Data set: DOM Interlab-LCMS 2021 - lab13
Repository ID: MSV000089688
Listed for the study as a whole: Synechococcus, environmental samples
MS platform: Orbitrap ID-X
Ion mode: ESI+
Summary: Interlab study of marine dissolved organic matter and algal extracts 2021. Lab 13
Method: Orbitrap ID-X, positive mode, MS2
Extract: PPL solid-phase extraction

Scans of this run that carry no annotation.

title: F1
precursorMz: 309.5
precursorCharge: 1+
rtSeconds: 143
productMz: [74.1,81.2,91.1,119.2,121.2,131.2,135.2,139.2,149.2,161.3,173.5,177.2,209.3,237.3,238.3,252.4,266.4,279.4,293.4,294.4]
i: [17,22,30,32,24,94,62,19,48,100,37,12,66,53,25,22,25,24,21,29]

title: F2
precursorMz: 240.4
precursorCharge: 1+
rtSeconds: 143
productMz: [102.9,110.0,130.1,146.8,146.8,151.1,152.2,158.1,166.3,176.3,178.3,180.2,180.3,182.3,204.3,208.3,222.3,222.3,222.4,240.3,240.4,240.4,240.4,240.4]
i: [4,3,5,4,6,4,13,6,24,34,16,8,8,92,36,20,11,29,9,14,61,10,64,100]

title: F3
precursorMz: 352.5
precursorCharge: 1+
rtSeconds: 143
productMz: [74.1,81.1,85.1,88.2,98.2,118.2,142.2,160.3,173.5,174.3,201.3,217.0,320.5,335.5,352.5,352.5,352.5,352.5,352.5,352.6]
i: [9,3,8,15,6,11,11,100,9,15,3,3,28,19,6,11,6,68,26,29]

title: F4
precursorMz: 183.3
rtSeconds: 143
productMz: [55.1,55.1,57.0,67.1,69.1,73.0,79.1,81.2,85.1,85.1,87.1,91.0,91.1,93.2,95.1,95.2,98.1,99.1,101.1,101.1,107.2,113.2,114.1,119.1,119.1,123.2,123.2,127.2,132.1,137.2,142.1,142.1,151.2,160.1,183.2,183.3]
i: [2,3,19,7,3,10,4,17,1,2,34,9,4,13,3,8,6,2,1,10,3,3,100,2,6,1,10,52,14,3,18,2,3,6,21,84]

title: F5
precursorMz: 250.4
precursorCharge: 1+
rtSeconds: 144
productMz: [105.1,105.9,123.1,124.1,146.2,156.8,173.5,176.3,186.1,190.3,190.3,199.1,203.8,204.3,204.3,232.3,232.3,232.3,232.4,232.4,250.3,250.4,250.4,250.4]
i: [8,1,1,2,14,2,5,4,2,3,6,2,2,10,3,23,5,4,9,12,6,20,100,40]

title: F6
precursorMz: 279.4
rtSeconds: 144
productMz: [57.1,61.0,69.1,85.1,87.1,97.2,105.2,119.1,146.8,146.9,146.9,149.2,169.0,172.1,173.5,193.1,201.2,203.3,205.3,216.1,216.2,219.3,229.3,233.4,234.2,235.4,243.4,247.4,261.4,279.3,279.4,279.4,279.4]
i: [3,1,1,1,2,2,3,2,1,1,1,19,1,5,2,1,10,2,3,7,2,33,2,3,1,2,2,2,13,1,100,60,11]

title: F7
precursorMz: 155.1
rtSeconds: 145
productMz: [55.1,55.1,67.1,70.0,71.1,73.0,73.1,79.1,79.1,81.2,91.0,95.1,95.1,95.2,99.1,109.1,109.2,109.2,114.1,114.2,123.1,123.2,127.2,132.1,150.1,155.1,155.2,155.2,155.2,155.3,155.3]
i: [4,5,7,2,2,90,8,2,3,8,81,2,11,5,5,20,7,4,100,24,6,2,6,58,3,5,4,12,7,3,15]

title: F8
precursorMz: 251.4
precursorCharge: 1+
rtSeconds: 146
productMz: [59.1,80.9,88.1,91.1,99.1,127.2,146.2,173.5,188.1,191.3,203.8,205.3,206.1,206.3,211.1,215.3,219.3,233.3,233.3,233.4,251.3,251.4,251.4,251.4]
i: [14,1,24,2,1,2,100,5,11,3,1,2,3,3,2,2,2,4,3,4,3,18,25,5]

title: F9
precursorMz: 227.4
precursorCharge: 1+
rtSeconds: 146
productMz: [69.1,80.1,80.1,88.1,95.2,96.2,97.2,113.2,114.2,114.2,115.1,115.2,119.1,120.1,122.2,126.1,126.2,150.2,164.1,168.3,182.1,205.2,206.1,210.4]
i: [22,25,13,14,13,72,70,14,67,16,4,66,4,7,56,3,19,20,5,97,5,4,5,100]

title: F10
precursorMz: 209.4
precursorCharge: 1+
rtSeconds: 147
productMz: [55.1,69.1,69.1,79.1,85.0,86.0,96.2,103.1,107.2,113.2,124.1,126.1,127.1,144.1,145.1,146.2,146.8,146.9,146.9,149.2,154.2,158.1,164.3,167.2,168.1,191.3,192.3,209.3,209.3,209.3,209.4,209.4]
i: [14,4,25,15,100,17,86,19,12,34,9,9,7,12,5,12,6,5,5,16,7,6,14,92,7,66,20,60,13,83,16,76]

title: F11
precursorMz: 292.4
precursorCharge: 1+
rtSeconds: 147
productMz: [68.0,81.1,85.1,95.1,98.9,127.2,137.2,152.2,158.9,161.3,173.5,207.3,208.0,233.4,235.3,236.4,245.3,249.4,250.4,254.2,255.3,259.4,263.4,277.4,278.4,278.4]
i: [18,20,20,23,18,24,22,61,16,27,76,24,18,57,28,25,16,40,32,16,16,32,27,100,43,32]

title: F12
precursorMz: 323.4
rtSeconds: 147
productMz: [71.1,85.1,127.2,166.3,173.5,192.3,210.3,246.4,256.3,264.4,273.4,287.4,291.4,305.4,305.5,306.4,313.2,315.0,323.4,323.4,323.5,323.5]
i: [5,5,6,17,13,7,8,6,4,6,13,6,15,19,20,9,3,3,4,63,100,27]

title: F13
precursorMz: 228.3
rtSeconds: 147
productMz: [56.0,69.1,70.1,80.1,96.2,97.2,113.2,114.2,114.2,115.2,119.1,120.1,122.2,126.1,164.1,168.3,173.5,182.1,206.1,210.4,228.3,228.3,228.4]
i: [1,6,3,4,16,14,3,13,3,12,1,2,9,1,1,14,4,1,1,21,3,13,100]

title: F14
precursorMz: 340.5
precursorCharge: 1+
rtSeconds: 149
productMz: [89.1,105.1,110.2,133.2,152.2,163.2,173.5,173.5,195.3,231.9,245.3,262.4,266.4,291.4,298.4,309.4,326.4,327.4]
i: [25,6,9,14,7,16,27,8,100,5,6,6,6,6,6,9,12,13]

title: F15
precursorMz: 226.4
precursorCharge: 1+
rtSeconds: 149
productMz: [57.0,69.1,72.0,79.1,84.0,85.0,96.2,97.2,98.1,100.1,103.1,113.2,114.2,116.1,117.1,117.1,118.1,121.1,126.1,134.1,144.1,144.1,146.8,162.1,162.2,173.5,208.3,208.3,209.4,212.3,226.3,226.3,226.3,226.4,226.4,226.4]
i: [4,16,3,9,3,100,60,4,4,4,14,9,47,6,3,8,23,4,4,3,6,58,4,9,45,5,6,5,38,4,4,11,5,19,4,22]

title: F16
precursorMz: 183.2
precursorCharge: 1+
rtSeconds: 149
productMz: [55.1,57.0,59.1,60.0,67.1,69.1,73.0,79.1,81.2,85.1,87.1,91.0,91.1,93.2,95.1,95.2,99.1,101.1,107.2,109.1,113.2,114.1,119.1,123.2,127.2,132.1,137.1,142.1,142.1,155.1,160.1,165.3,173.5,183.2,183.2,183.3]
i: [3,8,1,1,6,3,14,4,15,2,40,8,3,15,4,7,2,12,4,2,4,66,6,6,64,38,1,8,1,5,12,2,3,1,2,100]

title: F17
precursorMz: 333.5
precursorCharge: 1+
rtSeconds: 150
productMz: [80.0,81.0,81.1,88.9,97.1,99.1,136.1,144.8,165.2,171.1,173.5,189.1,227.3,242.3,251.1,255.4,257.4,269.2,273.4,283.4,287.4,293.4,298.7,299.4,301.4,302.4,315.4,333.4,333.5,333.5]
i: [2,2,2,2,2,2,2,2,5,2,7,2,6,5,6,10,6,6,5,6,7,5,2,3,60,8,33,6,100,21]

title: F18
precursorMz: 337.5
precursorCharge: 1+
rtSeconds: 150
productMz: [66.0,83.0,87.1,120.2,156.9,157.2,173.5,182.0,251.2,275.4,291.4,301.4,305.4,319.4,319.5,320.4,320.4,321.4,337.4,337.5,337.5,337.6]
i: [3,3,6,6,4,4,18,3,7,9,7,6,7,25,7,7,7,8,6,100,62,15]

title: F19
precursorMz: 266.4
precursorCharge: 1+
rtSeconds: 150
productMz: [69.1,81.1,81.2,95.2,107.2,119.2,120.2,133.2,136.2,173.5,179.3,203.2,203.3,205.3,217.1,221.3,222.8,231.3,249.3,249.4,250.4]
i: [10,8,20,22,17,15,14,16,70,36,61,9,22,37,9,20,8,100,20,83,23]

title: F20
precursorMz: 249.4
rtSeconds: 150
productMz: [85.0,103.1,105.1,124.1,126.1,127.2,144.1,146.8,146.9,146.9,168.1,169.2,176.3,186.3,188.3,189.3,189.3,197.2,203.3,204.3,205.3,209.2,214.3,217.3,227.2,231.3,231.4,232.3,249.3,249.4,249.4]
i: [8,2,3,3,2,5,2,3,2,2,2,3,5,4,6,9,6,5,7,5,5,4,11,7,2,12,98,11,31,90,100]

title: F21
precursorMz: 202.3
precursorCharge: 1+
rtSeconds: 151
productMz: [57.0,60.9,70.1,81.2,84.1,85.1,88.2,97.1,97.2,109.2,111.2,115.1,115.2,122.1,123.2,126.2,129.2,137.2,141.2,154.2,158.3,169.3,177.1,181.0,187.3]
i: [4,5,33,27,13,8,15,4,12,26,16,6,16,6,12,100,21,29,43,67,14,37,6,5,22]

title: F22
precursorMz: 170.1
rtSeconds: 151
productMz: [55.1,55.1,56.0,69.1,79.1,82.1,83.1,84.1,86.1,96.2,97.1,98.2,108.1,110.2,111.2,115.1,124.2,128.2,129.1,129.1,138.1,146.8,146.9,147.1,152.2,170.2,170.3,170.3,170.3]
i: [4,23,34,4,3,32,60,17,18,7,33,9,4,51,78,100,10,100,62,9,4,5,5,15,19,30,25,28,16]

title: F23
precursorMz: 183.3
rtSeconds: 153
productMz: [57.0,60.0,67.1,69.1,73.0,73.1,79.1,81.2,85.1,87.1,91.0,91.1,93.2,95.1,95.2,99.1,101.1,107.2,109.1,109.2,113.2,114.1,119.1,119.1,123.2,123.2,127.2,132.1,137.1,142.1,155.1,160.1,165.3,183.2,183.3,183.3]
i: [7,1,7,3,13,1,5,19,2,46,7,3,17,3,6,3,14,3,1,3,4,62,2,5,1,8,67,31,2,6,4,9,3,1,100,5]

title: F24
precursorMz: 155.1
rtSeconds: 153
productMz: [54.9,55.1,55.1,67.1,69.1,73.0,73.1,79.1,81.2,89.9,91.0,95.1,95.1,95.2,109.1,109.2,109.2,112.0,114.1,114.2,123.1,127.2,132.1,137.2,146.8,146.9,146.9,155.2,155.2,155.2,155.2,155.3,155.3]
i: [1,2,4,8,3,86,5,3,7,1,74,5,9,5,9,7,5,1,100,15,3,6,23,2,1,2,2,2,5,10,10,3,17]

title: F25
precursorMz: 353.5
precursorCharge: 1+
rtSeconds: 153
productMz: [85.1,90.0,152.2,167.2,173.5,184.3,195.3,212.3,221.1,249.1,267.2,278.4,290.4,296.5,307.5,308.5,325.5,326.5,335.5,353.5,353.5]
i: [1,1,2,7,2,10,4,12,1,1,1,2,4,2,14,4,35,5,5,2,100]

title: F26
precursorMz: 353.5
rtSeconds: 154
productMz: [167.2,173.5,184.3,193.1,194.3,195.3,212.3,240.3,249.1,267.2,290.4,296.5,307.5,308.5,325.5,326.5,335.5,353.5,353.5]
i: [5,2,9,1,2,2,11,2,1,1,3,2,12,4,35,2,5,2,100]

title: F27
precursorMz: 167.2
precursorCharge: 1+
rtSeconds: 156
productMz: [55.1,57.0,57.1,79.1,81.2,85.0,93.2,95.1,97.2,103.1,107.2,109.2,121.1,121.2,126.1,130.0,139.1,139.2,144.1,149.2,149.2,167.2,167.2,167.2,167.3,167.3,167.3]
i: [3,10,5,7,3,100,6,3,3,22,8,4,11,2,4,1,1,5,6,5,6,1,5,2,5,5,7]

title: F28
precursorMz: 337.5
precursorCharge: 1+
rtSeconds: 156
productMz: [80.1,166.9,173.5,200.8,215.1,233.2,249.4,259.4,264.0,274.3,275.4,277.4,291.4,293.4,305.4,319.4,319.4,320.4,337.4,337.5,337.5,337.6,337.6]
i: [4,4,26,4,7,7,6,6,4,5,6,12,6,7,7,7,33,19,12,100,75,20,6]

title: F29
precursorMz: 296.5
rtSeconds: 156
productMz: [69.1,81.1,85.0,85.1,97.1,99.1,109.1,124.2,124.2,127.2,139.2,146.9,159.1,169.2,180.3,187.2,187.2,215.1,219.3,233.2,243.3,247.3,251.2,256.4,278.4,296.4,296.4,296.4,296.5,296.5,296.5]
i: [5,5,3,4,26,6,9,4,5,21,19,2,2,3,4,2,50,6,11,9,3,4,2,3,4,4,5,9,5,100,8]

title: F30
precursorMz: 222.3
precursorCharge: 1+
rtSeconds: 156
productMz: [58.1,91.1,112.1,119.2,130.1,135.2,140.1,147.2,148.2,158.1,159.1,160.2,161.2,163.2,176.3,178.3,181.3,189.3,204.3,222.3,222.3,222.4,222.4]
i: [5,3,6,4,3,3,2,39,8,4,1,4,27,2,87,6,2,6,90,2,100,17,16]

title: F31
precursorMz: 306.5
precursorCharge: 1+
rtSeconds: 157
productMz: [85.1,85.9,87.1,121.1,122.9,123.0,130.2,137.2,171.3,173.5,183.1,229.3,238.1,247.4,247.8,265.4,274.4,275.4,288.4,289.4,292.1,306.4,306.5,306.5,306.5]
i: [2,1,3,2,1,1,5,4,2,4,1,2,2,3,1,2,5,5,3,7,1,25,4,100,29]

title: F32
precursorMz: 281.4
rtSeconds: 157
productMz: [85.0,95.2,100.1,123.2,124.2,136.2,162.2,165.2,173.5,176.3,194.1,194.3,212.1,221.3,235.2,245.4,263.4,263.4,264.4,281.4,281.4,281.5]
i: [2,5,2,4,11,11,7,5,9,11,2,8,3,4,3,16,5,25,8,12,100,9]

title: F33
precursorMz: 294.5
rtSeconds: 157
productMz: [70.1,120.2,173.5,191.3,194.1,203.9,212.1,230.2,231.3,235.9,248.4,249.4,253.4,262.4,263.4,276.4,276.4,277.4,284.0,294.4,294.5,294.5]
i: [4,3,5,2,2,1,7,2,3,1,3,3,2,2,3,2,4,10,1,12,100,23]

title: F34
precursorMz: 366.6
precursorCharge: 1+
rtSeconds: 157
productMz: [63.9,69.1,85.1,88.2,99.1,112.2,118.2,122.1,124.2,132.2,146.9,146.9,146.9,170.2,174.3,321.5,334.5,349.4,349.5,366.5,366.5,366.6,366.6]
i: [4,5,6,24,9,25,11,6,12,18,6,6,6,10,76,10,16,12,19,16,46,100,10]

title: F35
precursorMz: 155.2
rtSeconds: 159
productMz: [55.1,55.1,67.1,71.1,73.0,73.1,79.1,81.2,83.1,85.1,91.0,95.1,95.1,97.2,99.1,109.1,109.2,114.1,114.2,127.2,132.1,155.1,155.2,155.3]
i: [4,2,7,3,15,2,10,53,7,26,14,1,32,2,2,2,40,17,5,100,10,1,12,6]

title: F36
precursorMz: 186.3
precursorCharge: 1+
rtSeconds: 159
productMz: [55.1,55.1,56.0,58.1,69.1,69.1,81.2,85.0,85.1,93.2,100.1,109.2,111.2,113.2,120.1,126.2,126.2,137.2,140.2,146.8,146.9,154.2,155.2,158.0,168.2,168.3,186.2,186.3,186.3,186.3]
i: [2,11,2,5,4,8,10,10,28,15,3,7,76,16,2,7,14,28,4,3,2,2,15,2,50,90,4,7,100,7]

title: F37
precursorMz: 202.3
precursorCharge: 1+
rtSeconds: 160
productMz: [55.1,60.1,69.1,83.1,84.1,86.1,100.2,110.2,111.2,125.2,128.2,142.2,144.1,152.2,170.2,184.3,202.3,202.3]
i: [14,8,3,34,13,18,21,100,19,9,29,25,3,44,9,9,11,37]

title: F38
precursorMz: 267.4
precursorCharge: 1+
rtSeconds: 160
productMz: [95.2,109.2,112.2,124.2,127.2,173.5,190.3,203.2,207.4,221.3,222.4,227.2,231.3,235.3,235.4,249.4,250.4,267.4,267.4]
i: [5,6,7,56,3,8,23,6,7,8,37,3,9,8,34,10,11,64,100]

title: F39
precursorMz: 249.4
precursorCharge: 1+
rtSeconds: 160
productMz: [61.9,67.0,68.1,69.1,85.0,97.1,105.1,126.1,138.2,144.1,161.8,163.2,168.1,173.5,185.2,189.3,189.3,203.3,204.3,205.3,209.2,217.3,231.3,231.4,232.3,249.3,249.3,249.4,249.4]
i: [1,1,1,2,3,1,2,2,3,1,1,3,2,5,1,3,4,3,2,3,2,3,5,19,4,3,12,100,17]

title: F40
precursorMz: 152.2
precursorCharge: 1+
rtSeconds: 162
productMz: [54.0,72.0,79.1,81.2,82.1,83.1,85.6,88.1,96.2,97.1,97.1,97.9,109.2,110.2,111.2,116.1,124.2,125.2,134.1,134.2,137.2,152.2,152.3,152.3]
i: [1,1,1,1,1,1,3,1,1,4,2,1,3,18,2,1,9,1,1,1,2,100,18,1]
